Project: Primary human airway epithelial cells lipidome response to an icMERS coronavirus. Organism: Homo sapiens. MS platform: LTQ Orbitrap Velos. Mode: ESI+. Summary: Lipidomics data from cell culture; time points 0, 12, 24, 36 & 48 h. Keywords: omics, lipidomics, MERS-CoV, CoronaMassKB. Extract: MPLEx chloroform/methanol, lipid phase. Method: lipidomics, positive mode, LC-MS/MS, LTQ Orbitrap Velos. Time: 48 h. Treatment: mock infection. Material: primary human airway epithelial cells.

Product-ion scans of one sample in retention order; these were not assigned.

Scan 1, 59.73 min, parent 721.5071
mz	Int.
184.0341	100.0
184.9513	17.1
185.9951	2.5
581.6155	5.1
598.7039	7.5
607.4575	5.2
662.7675	8.2
663.5750	58.9
679.5632	2.3
704.0601	3.8
704.7959	4.8
705.5928	14.3

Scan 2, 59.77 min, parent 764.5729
mz	Int.
184.1389	58.7
185.0918	26.2
186.1090	31.5
264.3292	48.2
390.3866	17.7
442.4598	72.6
579.6646	30.9
584.7349	100.0
602.8121	31.2
640.6296	16.3
663.5669	52.1
720.5413	21.9
721.6144	36.5
746.6763	44.9

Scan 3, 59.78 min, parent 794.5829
mz	Int.
184.0144	67.2
609.7010	7.0
611.5878	6.9
653.6795	88.0
663.5999	6.5
664.5726	7.5
671.5426	15.4
696.5353	6.5
734.6587	6.0
735.6625	100.0
748.6794	7.4
750.6556	6.1
751.6290	27.7
776.7319	12.5

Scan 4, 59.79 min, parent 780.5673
mz	Int.
388.3300	11.2
389.4588	19.6
390.3051	98.3
391.3254	68.0
392.3302	31.6
417.3858	11.6
597.6432	18.5
600.7292	67.9
618.5290	22.5
639.7250	100.0
663.5612	19.6
721.5925	96.1
737.6089	40.3
762.8203	37.9

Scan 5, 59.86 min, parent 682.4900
mz	Int.
484.6920	4.9
551.6365	4.8
558.7198	7.5
575.8984	3.5
584.5620	9.6
588.5358	4.6
606.7439	3.7
607.8200	3.8
612.7211	3.8
638.7251	3.8
646.7972	9.2
664.6311	60.8
665.5552	100.0
666.5420	4.8

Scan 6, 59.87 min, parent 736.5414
mz	Int.
184.0730	100.0
185.0763	19.7
186.0772	10.8
292.2986	17.6
346.0309	3.5
418.3125	3.0
439.1964	5.2
495.2694	12.0
496.2585	3.7
551.3281	23.8
607.3889	25.3
629.0565	3.6
663.4555	6.7
730.7919	3.5

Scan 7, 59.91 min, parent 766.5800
mz	Int.
376.3039	4.4
377.3621	30.3
390.3248	100.0
391.2469	5.4
404.4403	3.3
428.4085	3.1
585.7114	2.1
586.7433	2.2
625.7187	5.8
663.6318	3.4
707.5775	29.0
723.5955	22.1
748.6544	18.4
749.6328	2.9

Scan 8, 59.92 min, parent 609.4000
mz	Int.
347.0335	2.2
383.1371	2.1
439.2002	2.4
440.2067	20.6
441.2089	20.7
494.2437	2.0
495.2366	4.9
496.2685	52.0
497.2718	100.0
551.3061	2.6
552.3348	7.5
553.3342	31.2

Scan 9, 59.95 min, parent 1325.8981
mz	Int.
327.0826	4.9
439.4019	5.4
495.3387	18.1
496.3054	40.4
497.3283	10.7
551.4364	29.0
552.4759	15.4
553.4734	11.7
607.5197	19.5
608.4377	45.7
609.4943	29.4
663.5509	71.0
664.5226	100.0
665.5853	71.8

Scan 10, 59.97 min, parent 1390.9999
mz	Int.
389.0222	13.6
568.6542	13.1
664.9606	11.2
704.6250	6.5
706.5623	5.8
725.3823	4.4
726.4181	30.6
727.5120	100.0
728.5973	70.0
1026.7588	10.4
1054.5837	14.3
1093.8070	5.4
1187.8483	7.4
1333.1458	5.2

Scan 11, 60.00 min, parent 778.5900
mz	Int.
361.2775	13.5
387.2671	45.0
388.3334	47.5
389.3392	28.1
390.2879	81.1
391.2893	17.0
392.2979	100.0
416.2776	62.3
418.3266	37.2
637.6024	16.4
663.4944	18.8
735.5815	31.6
743.8169	16.6
760.7211	62.7

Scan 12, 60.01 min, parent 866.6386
mz	Int.
204.1410	59.2
207.9424	23.8
280.0322	89.2
659.6323	76.7
681.6215	100.0
768.8505	31.1
779.5769	60.5
781.9885	24.8
806.7054	51.8
807.8342	21.6
808.7706	56.2
834.6104	23.8
848.7058	68.2
849.6361	61.6

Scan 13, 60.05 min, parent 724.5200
mz	Int.
311.3461	4.2
364.3700	4.6
386.3394	6.0
583.6497	4.4
599.6505	4.1
600.7001	4.9
601.6743	3.6
609.5612	4.4
663.5381	17.8
664.5476	38.0
665.5391	71.2
666.3748	5.4
681.5697	100.0
706.5618	7.5

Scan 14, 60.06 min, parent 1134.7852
mz	Int.
300.3164	17.8
507.5949	14.9
546.6436	20.1
574.3287	21.2
629.9152	56.5
630.7644	53.3
646.7271	34.8
647.8195	70.5
648.7715	100.0
971.8215	17.4
972.9460	59.1
1037.3396	14.2
1105.4438	23.8
1116.9681	38.6

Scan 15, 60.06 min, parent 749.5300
mz	Int.
146.9819	2.4
184.0729	100.0
185.0766	27.0
186.0772	14.6
495.2456	2.4
551.3074	6.0
608.5636	2.6
625.5056	2.5
651.5332	2.5

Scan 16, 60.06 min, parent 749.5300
mz	Int.
184.0651	29.6
185.0200	8.4
186.0786	7.8
606.6257	17.4
607.6443	18.5
608.6179	100.0
609.5388	2.4
625.5712	16.5
651.7040	12.6
663.5961	7.0
664.6537	2.8
706.6410	6.7
731.8334	4.9

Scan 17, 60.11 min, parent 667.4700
mz	Int.
327.0742	6.5
441.2066	6.6
442.2125	14.6
443.2124	4.1
496.2646	7.8
497.2724	44.4
498.2744	100.0
499.2776	80.5
551.3078	3.3
553.3354	16.1
554.3372	59.4
555.3404	70.4
610.4019	8.6
611.4049	28.8

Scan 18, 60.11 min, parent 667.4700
mz	Int.
553.4244	3.5
554.3621	10.6
555.3583	12.4
609.4975	4.6
610.5002	36.5
611.4474	100.0

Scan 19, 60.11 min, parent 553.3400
mz	Int.
385.1460	2.2
440.2065	10.8
441.2097	21.3
496.2696	26.3
497.2718	100.0
553.3347	23.8

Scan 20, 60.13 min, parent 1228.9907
mz	Int.
588.2373	47.9
597.3840	51.8
612.4606	23.8
642.6979	47.8
968.1432	100.0
973.0553	71.9
1000.9025	77.7
1025.8878	17.9
1066.8124	42.5
1070.6198	75.9
1109.1188	35.1
1148.8312	16.8
1168.9733	45.4
1211.2347	82.0

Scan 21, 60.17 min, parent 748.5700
mz	Int.
184.0437	10.7
185.0353	2.4
605.6325	8.3
606.7418	16.0
607.6282	100.0

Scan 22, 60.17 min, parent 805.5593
mz	Int.
419.3667	8.4
599.4866	8.2
606.4818	19.7
619.6537	7.4
620.7064	33.4
663.5542	12.7
664.5984	44.7
745.7457	12.5
746.7539	16.1
747.7340	100.0
762.6187	7.9
763.5076	8.3
770.7299	11.5
787.7550	22.2

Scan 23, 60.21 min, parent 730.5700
mz	Int.
339.2869	14.6
340.2919	22.4
341.2993	11.6
364.2668	36.8
365.2708	53.6
366.2802	37.5
367.3133	8.7
390.2898	61.5
391.3001	100.0
392.2960	64.1
393.2881	12.1
589.5844	68.7
711.6320	11.2
712.6078	36.0

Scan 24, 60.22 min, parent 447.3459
mz	Int.
85.0955	18.0
99.0866	15.8
141.0883	75.2
149.0525	7.3
289.1188	100.0
307.2401	35.9
429.4800	7.5
431.0073	6.7

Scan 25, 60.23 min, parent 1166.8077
mz	Int.
502.3364	28.4
523.8214	25.1
580.3580	30.4
662.7334	53.1
680.6584	79.1
780.1193	24.3
1001.7939	35.0
1003.7844	30.2
1004.6508	26.8
1090.7292	31.1
1106.5790	24.5
1108.5249	62.6
1130.8250	26.7
1148.8652	100.0

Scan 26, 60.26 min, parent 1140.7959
mz	Int.
396.4725	27.9
535.4395	21.2
585.7062	23.5
654.9721	90.8
748.9647	44.5
772.5983	20.7
806.5818	27.1
816.8099	56.1
856.6718	24.9
956.0138	19.9
979.0953	60.4
1042.7240	23.1
1084.7051	22.0
1122.9879	100.0

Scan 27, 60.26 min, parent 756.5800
mz	Int.
95.0857	2.6
97.1011	3.1
146.9814	4.4
184.0730	51.0
292.2987	3.1
293.3022	3.6
365.3046	61.2
366.3077	100.0
367.3109	64.9
390.2763	11.1
391.2798	19.7
392.2854	8.8
496.2478	2.4
738.5690	3.9

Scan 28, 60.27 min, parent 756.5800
mz	Int.
184.0421	2.2
364.2713	3.7
365.3103	21.4
366.3381	33.6
367.3140	18.3
390.3051	67.7
391.2905	100.0
392.2807	61.5
393.3039	3.4
417.3639	2.0
418.3981	2.6
615.6456	12.8
697.4895	4.3
738.6139	36.8

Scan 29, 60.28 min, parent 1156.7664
mz	Int.
994.8535	100.0
995.9252	26.0

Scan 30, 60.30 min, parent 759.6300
mz	Int.
184.0700	100.0
185.0237	8.0
281.2295	4.6
504.3060	3.9
605.7463	2.6
618.7054	27.7
699.7167	2.9
741.7847	16.7
742.8162	3.3

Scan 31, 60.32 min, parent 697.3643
mz	Int.
305.3354	18.4
323.3765	100.0
340.0407	26.5
678.5399	5.2
680.2629	74.2

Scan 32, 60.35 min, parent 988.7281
mz	Int.
258.1489	5.0
326.3809	7.1
402.3254	3.2
428.2025	3.9
646.7612	26.5
663.5737	3.2
808.7637	6.3
827.0010	9.0
930.7783	6.9
952.3129	3.1
953.8860	3.4
969.8009	7.1
970.7434	100.0
971.8218	5.2

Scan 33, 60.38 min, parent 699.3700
mz	Int.
305.2632	13.8
307.3217	7.8
321.7282	2.3
323.2897	75.2
324.2953	27.8
325.3952	35.9
340.1444	12.0
341.0233	7.8
342.1053	16.5
355.3310	2.9
568.7207	8.6
680.9383	6.8
682.2992	100.0

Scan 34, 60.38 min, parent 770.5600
mz	Int.
164.0082	2.8
184.0731	100.0
341.3046	13.0
629.5496	34.8

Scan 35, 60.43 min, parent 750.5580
mz	Int.
362.4440	5.3
386.2661	6.7
412.4341	7.1
484.2503	3.9
608.7864	5.2
610.5677	7.3
627.7887	19.7
653.5989	4.5
663.7098	7.9
664.6062	6.9
691.4888	5.2
707.7303	24.2
708.6620	100.0
733.8760	16.3

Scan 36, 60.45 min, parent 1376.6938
mz	Int.
497.4024	38.9
748.3638	37.4
839.7456	51.2
1009.8909	43.5
1010.9591	58.3
1121.3126	45.0
1172.9553	100.0
1174.1703	50.5
1174.9871	45.6
1193.1067	67.4
1316.9469	42.8
1345.3894	78.9
1358.2959	88.8
1359.7477	36.2

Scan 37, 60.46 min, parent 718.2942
mz	Int.
184.0058	100.0
339.2832	13.8
340.2957	21.4
354.3018	13.0
364.2430	38.3
365.2487	33.3
378.2725	76.8
379.2727	82.6
380.2845	10.4
405.2689	7.1
478.3200	6.5
577.5576	97.8
699.6187	37.8
700.6547	18.9

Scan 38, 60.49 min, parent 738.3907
mz	Int.
311.2656	9.0
455.7931	4.4
459.3906	4.5
482.5104	14.4
558.6393	6.3
597.6372	6.6
607.2849	5.2
614.6954	6.1
615.6686	6.9
663.5068	75.5
665.5764	7.9
680.1959	8.1
695.6027	100.0
720.8058	17.6

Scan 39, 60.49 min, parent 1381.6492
mz	Int.
732.4562	20.1
813.9396	21.0
1011.6426	20.1
1015.9238	55.2
1017.0018	41.9
1046.4789	55.7
1057.1576	37.6
1147.1415	26.8
1177.9692	100.0
1179.9359	28.2
1199.4363	24.2
1211.9608	39.9
1250.1110	24.7
1263.1665	20.4

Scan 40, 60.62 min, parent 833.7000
mz	Int.
184.0084	100.0
185.0128	26.6
185.9941	8.9
355.0002	3.2
648.7518	2.4
650.7148	3.4
692.6886	2.3
746.7271	3.0
774.5840	45.6
815.0441	2.2
815.7450	17.2
816.6616	2.4

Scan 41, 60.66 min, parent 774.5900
mz	Int.
184.0099	58.1
185.0259	5.5
631.6489	8.3
632.6745	11.9
633.6292	100.0
634.5587	2.4
731.5009	3.0

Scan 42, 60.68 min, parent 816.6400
mz	Int.
184.0522	84.4
185.0114	24.6
186.0330	6.3
631.6501	100.0
685.5802	4.5
757.7604	3.2
798.9130	5.9

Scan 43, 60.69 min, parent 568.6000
mz	Int.
284.3230	2.5
296.3413	5.2
300.3708	6.5
312.3620	5.8
532.7087	4.0
549.7371	18.5
550.6917	100.0
551.6578	14.9

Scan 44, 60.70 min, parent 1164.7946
mz	Int.
562.2649	15.5
578.8421	13.8
588.2052	11.0
678.7047	10.3
708.7450	11.3
729.7693	12.0
943.7985	21.7
1002.9398	100.0
1003.9194	24.5
1016.9843	11.0
1067.9635	10.2
1107.4608	11.4
1128.8765	10.3
1146.9592	42.4

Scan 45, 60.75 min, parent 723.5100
mz	Int.
184.0581	45.7
185.0995	12.4
371.0635	100.0
372.0191	61.0
373.0560	70.8
599.6101	44.2
625.5856	15.4
663.0021	13.0
663.6865	29.3
664.5510	66.5
667.5985	27.4
704.7410	12.3
705.6760	27.0
706.5482	29.5

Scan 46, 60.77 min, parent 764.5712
mz	Int.
102.1276	100.0
124.9996	2.1
184.0730	85.8
185.0764	21.2
186.0774	10.0

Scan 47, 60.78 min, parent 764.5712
mz	Int.
184.0662	100.0
185.0988	39.0
186.0732	12.4
412.3436	3.4
578.7532	3.8
579.7083	8.7
584.7513	8.3
601.5242	6.1
623.6979	14.2
663.5144	12.9
688.5770	3.4
707.7675	4.1
721.5548	64.3
746.7683	4.9

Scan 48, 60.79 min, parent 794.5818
mz	Int.
97.1013	4.8
120.9659	55.4
145.9970	3.6
146.9814	23.7
164.0079	100.0
184.0729	64.3
264.2668	5.5
589.5568	11.0
611.5410	6.1
631.5650	72.8
653.5464	93.8
670.6101	28.5
735.5261	18.6
751.5234	18.3

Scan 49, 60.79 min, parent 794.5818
mz	Int.
184.0567	4.7
611.7151	2.9
614.7106	4.3
631.6200	3.9
653.6094	61.3
670.6888	28.5
671.6250	6.8
735.6166	60.3
750.7078	2.4
751.6340	100.0

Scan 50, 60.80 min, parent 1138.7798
mz	Int.
482.4557	45.4
504.1091	62.7
536.6642	42.0
574.4304	36.8
577.9115	36.2
771.6240	41.6
790.6338	47.2
906.6450	35.4
1021.9027	31.6
1046.6960	62.6
1078.9382	50.3
1110.9734	31.1
1121.1422	100.0
1121.8151	58.5

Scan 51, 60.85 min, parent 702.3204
mz	Int.
184.1009	15.8
266.3315	2.1
339.3139	23.0
340.3152	22.0
364.2950	100.0
365.3079	54.2
390.2646	17.0
391.3043	12.7
392.3918	6.0
393.3422	2.5
684.6727	10.4
685.6403	38.9

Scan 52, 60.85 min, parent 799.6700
mz	Int.
184.0468	100.0
185.1148	2.3
657.7231	4.7
658.6442	89.0
659.2937	5.3
740.6716	6.0
781.7333	25.5
782.6558	2.4
799.6785	15.8

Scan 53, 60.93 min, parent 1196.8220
mz	Int.
676.4732	57.4
710.8922	69.3
730.2591	45.9
731.2670	49.9
733.4803	33.7
784.9631	39.7
786.3680	100.0
787.3400	34.0
841.6143	28.2
842.8372	71.8
843.6471	52.7
899.6736	38.7
1034.8264	40.0
1179.0992	90.0

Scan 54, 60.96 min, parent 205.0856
mz	Int.
94.0554	72.5
96.0063	66.4
117.8656	68.3
121.1011	85.3
135.1169	94.6
149.0965	81.7
149.1327	76.4
163.9649	100.0
202.2089	76.1

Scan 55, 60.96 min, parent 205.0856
mz	Int.
59.0455	3.6
109.1156	21.5
144.1472	6.8
144.8709	5.0
149.0739	100.0
171.1640	6.2
177.1069	7.2
186.9903	18.3
188.0538	10.8

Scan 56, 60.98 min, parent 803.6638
mz	Int.
184.0311	100.0
412.2939	4.0
413.3994	3.4
618.6934	2.2
640.8176	4.3
641.7029	12.4
662.6935	11.6
680.6514	7.4
759.6565	7.3
760.6376	97.1
785.7843	39.5

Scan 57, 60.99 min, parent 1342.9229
mz	Int.
464.5572	35.7
634.5328	26.1
730.3567	34.5
810.6613	28.2
1018.0963	26.2
1052.0081	65.4
1072.8608	30.3
1154.9741	41.5
1180.9886	39.3
1231.1648	29.1
1265.4056	55.8
1283.3851	23.4
1324.3414	29.1
1325.4944	100.0

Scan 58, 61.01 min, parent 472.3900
mz	Int.
454.5095	100.0
455.4044	32.6

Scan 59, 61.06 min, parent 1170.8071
mz	Int.
142.9535	52.4
201.1911	51.5
301.2358	51.7
346.8750	46.8
449.8364	50.3
459.2671	49.6
495.2429	55.9
514.0305	45.1
594.6589	44.1
730.6417	47.7
738.3713	51.8
1005.0378	49.1
1008.7502	100.0
1150.9697	58.5

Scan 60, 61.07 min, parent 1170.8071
mz	Int.
666.8937	6.8
684.8904	15.2
724.6331	15.5
808.5629	8.6
810.9218	10.0
836.7983	13.9
846.9080	12.1
876.8136	7.0
886.7172	10.2
1008.9524	100.0
1009.8129	30.7
1035.1917	7.2
1114.9978	7.0
1153.1072	23.6

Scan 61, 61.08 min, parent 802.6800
mz	Int.
184.0367	6.1
185.0291	2.1
412.2695	6.8
493.3363	2.7
511.3773	3.7
639.7277	2.4
640.6992	16.7
661.6509	13.9
679.7183	8.3
759.6157	100.0
760.5573	2.9
784.7522	3.5

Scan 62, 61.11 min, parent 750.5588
mz	Int.
356.3521	5.9
390.4779	3.9
393.4286	3.9
412.2886	7.9
587.9529	4.2
609.0271	7.5
609.7945	9.9
626.6428	8.2
627.7366	8.6
650.0485	3.6
663.5652	24.7
690.6498	3.4
707.6467	100.0
732.7489	18.8

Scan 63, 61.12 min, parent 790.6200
mz	Int.
184.0569	100.0
185.0337	28.2
186.0090	7.6
605.6404	42.3

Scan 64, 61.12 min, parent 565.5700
mz	Int.
281.3422	91.5
282.2852	20.2
296.3424	2.5
309.3848	100.0
310.3198	22.5
327.3616	34.5
546.6856	2.5
547.6650	22.4
548.6689	20.0

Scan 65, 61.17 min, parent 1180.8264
mz	Int.
294.0172	21.2
517.7627	30.7
566.5531	20.2
573.6288	26.2
592.6325	21.7
594.3707	43.6
626.6047	25.3
642.9597	27.8
694.8917	100.0
914.7577	27.8
960.6040	20.4
968.8475	20.8
1018.9907	54.6
1163.1039	40.0

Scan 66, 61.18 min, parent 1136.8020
mz	Int.
471.4615	26.7
534.3212	25.6
535.5574	43.1
550.3959	31.7
575.3920	26.2
603.3396	29.1
632.7378	51.3
649.6392	55.7
650.7204	89.4
812.8894	50.8
974.9769	58.2
1013.0712	38.9
1077.0571	36.2
1119.1176	100.0

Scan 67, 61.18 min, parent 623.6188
mz	Int.
264.2683	63.5
265.2527	48.5
265.2685	45.2
282.2788	79.3
283.2815	53.5
300.2892	100.0
301.2928	73.1
340.3575	30.3
455.1913	34.4
511.2606	69.3
567.3214	37.5
604.6451	37.9
605.5997	32.0
606.5470	32.5

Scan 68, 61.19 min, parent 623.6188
mz	Int.
264.2849	8.0
265.2976	6.8
282.2850	11.0
283.3294	3.3
301.3703	3.6
340.4218	8.7
511.4081	5.8
565.6215	100.0
566.7733	4.9
567.4124	46.0
587.6681	3.4
604.7926	16.9
605.7738	35.4
606.6229	12.4

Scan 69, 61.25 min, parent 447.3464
mz	Int.
99.0415	14.2
141.0705	66.7
149.0557	5.7
289.0549	100.0
307.1777	27.8
431.1465	3.0

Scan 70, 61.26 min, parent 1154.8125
mz	Int.
418.3218	18.3
567.4431	14.0
577.2216	18.7
668.7587	78.7
791.8751	13.0
802.8588	13.7
821.8176	12.8
830.8187	25.4
842.6755	15.6
993.1124	44.8
1093.5156	17.2
1110.7759	26.0
1136.8162	100.0
1137.4615	12.1

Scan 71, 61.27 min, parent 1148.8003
mz	Int.
528.9927	19.3
546.3638	24.9
599.0797	17.7
604.8409	18.0
632.7933	15.9
643.6624	19.4
644.6993	23.3
662.7783	36.3
836.6674	21.4
986.9226	67.6
987.8573	19.0
1036.7003	28.4
1089.0026	29.3
1130.9772	100.0

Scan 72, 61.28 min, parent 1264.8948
mz	Int.
619.6249	49.7
626.5814	31.0
799.2842	53.2
801.6931	79.2
855.4753	56.9
911.5510	100.0
967.6797	49.9
968.8766	36.4
1136.5875	30.8
1161.1190	35.3
1205.1288	41.9
1221.0886	30.6
1221.8395	48.5
1247.0345	96.7

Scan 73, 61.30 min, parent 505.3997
mz	Int.
123.0337	3.9
151.1161	6.3
193.1447	4.7
235.2421	3.6
283.2315	3.3
365.3912	5.7
393.4235	4.9
417.2916	5.0
445.4488	3.9
449.5520	3.9
459.5275	6.0
469.5401	7.4
487.5508	100.0
488.6609	6.9

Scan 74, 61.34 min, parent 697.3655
mz	Int.
305.2820	24.7
322.2096	2.0
323.3574	100.0
324.2573	2.4
340.0538	28.4
566.6895	3.2
641.1918	2.5
678.4631	7.1
679.6943	30.8
680.4387	65.7

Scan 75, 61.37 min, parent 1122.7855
mz	Int.
352.2501	27.9
438.5056	31.6
510.6151	27.9
517.2902	30.0
520.4092	100.0
618.7386	36.2
634.6978	33.0
636.8513	45.7
798.9056	50.4
810.7159	31.8
985.8262	25.5
1063.0636	39.1
1086.9139	40.1
1105.3954	91.8

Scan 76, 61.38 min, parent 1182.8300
mz	Int.
556.4136	30.4
580.2683	46.5
596.4019	30.5
808.8575	27.6
816.7338	23.2
834.6508	20.4
842.6588	20.6
1020.9966	43.2
1021.9135	47.8
1121.3276	29.8
1122.9905	28.9
1155.9103	20.3
1165.2428	100.0
1166.4847	25.8

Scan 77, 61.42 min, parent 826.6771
mz	Int.
184.0199	16.0
643.6696	3.8
685.6713	5.2
767.5508	100.0
768.5233	2.9
808.6775	3.6

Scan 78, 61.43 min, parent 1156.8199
mz	Int.
596.3974	10.3
616.6959	10.7
669.8434	13.1
670.8002	16.2
777.5812	9.2
823.2750	14.3
836.7311	20.3
854.3346	10.2
994.8136	100.0
995.8258	89.7
996.9904	11.9
1112.8966	9.0
1129.4742	10.6
1138.8264	25.9

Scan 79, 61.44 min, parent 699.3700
mz	Int.
305.3730	16.2
323.3310	55.5
325.3041	30.7
340.2015	9.5
341.9632	20.5
551.6093	6.9
567.6243	12.0
568.7531	52.5
641.4935	13.2
662.9016	26.3
663.7672	17.0
680.6279	83.8
681.7604	100.0
682.5158	44.6

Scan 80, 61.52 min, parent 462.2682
mz	Int.
141.1144	1.1
155.0843	1.1
208.1213	3.0
289.2863	1.4
290.2419	1.6
303.2762	1.5
304.3027	1.2
356.3641	25.8
357.1249	1.4
390.3372	1.1
391.3217	1.2
443.4953	3.9
445.0057	19.8
462.2744	100.0

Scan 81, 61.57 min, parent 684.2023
mz	Int.
149.0446	29.7
167.0551	10.0
221.0840	32.0
225.0425	28.9
239.0945	20.5
281.0507	10.4
285.0091	22.6
299.0611	18.4
341.0171	46.8
355.0695	52.6
359.0278	100.0
400.9840	10.5
418.9946	8.1
429.0883	28.0

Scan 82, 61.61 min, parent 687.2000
mz	Int.
149.0447	54.6
221.0842	51.5
225.0428	43.8
341.0164	35.1
342.0176	46.1
343.0152	47.2
356.0706	50.2
357.0673	51.4
358.0674	42.6
359.0277	64.3
360.0283	81.7
361.0255	100.0
362.0258	76.6
432.0867	34.0

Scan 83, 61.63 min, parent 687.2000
mz	Int.
341.0276	4.6
342.0230	8.9
343.0513	15.6
344.0213	11.5
355.0647	8.1
356.0577	14.0
357.0786	17.6
358.0958	11.9
429.1205	23.4
430.1010	63.0
431.1003	81.0
432.0923	100.0
432.7910	3.9
669.7760	8.8

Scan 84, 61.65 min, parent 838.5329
mz	Int.
184.0648	38.8
457.4016	8.0
469.5755	12.2
587.4240	7.6
653.6624	11.0
654.7057	9.7
655.6467	13.2
665.5585	15.0
751.7120	11.4
761.6570	10.2
778.6648	40.9
779.6274	100.0
791.6794	15.9
820.8173	7.9

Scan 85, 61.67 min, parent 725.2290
mz	Int.
386.3150	8.7
600.7125	16.6
601.6691	11.7
627.6228	34.4
664.8231	11.6
665.6184	8.0
666.6034	43.1
668.5446	9.9
669.7177	9.5
681.5040	100.0
682.5510	52.1
706.7318	34.9
707.6644	33.6
708.4330	10.4

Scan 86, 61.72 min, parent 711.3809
mz	Int.
319.2706	20.6
337.2882	100.0
338.1420	2.4
339.9393	24.0
342.3555	5.3
370.4563	5.9
580.7810	4.0
590.6520	7.5
591.5623	2.5
612.5975	6.4
655.6162	2.4
665.5730	5.4
692.7119	13.5
694.2087	68.5

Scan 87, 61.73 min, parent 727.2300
mz	Int.
337.4060	14.0
363.3044	30.3
364.2899	90.8
365.3634	22.1
390.2595	30.6
414.3724	11.7
415.4100	10.7
596.7405	26.2
628.6891	13.5
667.7046	11.2
683.6793	100.0
684.5438	30.3
708.6523	27.3
709.6884	41.3

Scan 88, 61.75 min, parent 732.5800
mz	Int.
184.0316	21.9
339.3238	17.3
340.3257	23.8
341.3206	12.4
364.2962	48.9
365.3085	57.5
366.3078	26.0
368.3766	19.3
392.3439	73.8
393.3173	100.0
394.2865	48.6
591.6448	12.6
713.6722	20.8
714.6643	40.4

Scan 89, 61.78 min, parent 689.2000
mz	Int.
149.0448	36.3
225.0430	28.4
283.2629	100.0
343.0147	43.1
344.0157	33.0
357.0672	40.4
358.0671	53.8
359.0622	26.4
360.0306	35.5
361.0262	78.1
362.0260	86.0
363.0232	48.0
364.0239	28.0
432.0878	28.8

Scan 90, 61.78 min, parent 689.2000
mz	Int.
283.2420	64.0
284.2234	15.5
343.0733	11.6
344.0196	15.0
357.0992	19.6
358.0659	16.5
359.0572	10.7
430.1579	23.6
431.1226	58.8
432.1306	100.0
433.1068	62.7
434.1114	71.4
671.6976	23.7
672.6984	8.6

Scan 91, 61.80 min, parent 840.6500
mz	Int.
183.9962	100.0
468.7586	2.6
469.5566	11.1
470.5423	7.8
655.6384	22.8
667.5125	3.6
753.6190	2.3
763.7289	5.1
780.7001	4.3
781.6877	10.7
782.7313	5.9
793.5496	7.7
822.7721	8.0
823.6837	3.7
